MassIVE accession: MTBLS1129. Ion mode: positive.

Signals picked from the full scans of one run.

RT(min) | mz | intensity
1.99 | 430.741 | 8.0e3
1.99 | 236.999 | 4.0e3
2.00 | 298.040 | 6.1e3
2.00 | 257.979 | 5.8e3
2.00 | 295.515 | 5.5e3
2.00 | 203.033 | 4.2e3
2.00 | 427.751 | 3.6e3
2.00 | 322.194 | 3.4e3
2.00 | 520.000 | 3.5e3
2.00 | 519.743 | 3.4e3
2.01 | 546.805 | 5.7e3
2.01 | 377.523 | 3.8e3
2.01 | 272.166 | 3.7e3
2.02 | 88.952 | 2.4e4
2.02 | 198.940 | 1.5e4
2.02 | 88.021 | 1.2e4
2.02 | 231.907 | 1.0e4
2.02 | 299.046 | 9.8e3
2.02 | 77.038 | 9.0e3
2.02 | 337.200 | 7.0e3
2.02 | 100.111 | 6.8e3
2.02 | 86.096 | 4.2e3
2.02 | 216.951 | 3.9e3
2.02 | 229.143 | 3.3e3
2.02 | 218.974 | 4.3e3
2.03 | 185.022 | 8.0e3
2.03 | 532.268 | 7.0e3
2.03 | 126.989 | 4.5e3
2.03 | 370.731 | 4.3e3
2.03 | 326.144 | 3.4e3
2.04 | 427.223 | 1.1e4
2.04 | 255.945 | 1.1e4
2.05 | 472.237 | 2.4e4
2.05 | 247.128 | 2.1e4
2.05 | 201.122 | 6.8e3
2.06 | 273.058 | 6.7e3
2.06 | 137.045 | 6.0e3
2.06 | 257.979 | 5.8e3
2.06 | 218.977 | 4.2e3
2.06 | 311.124 | 3.6e3
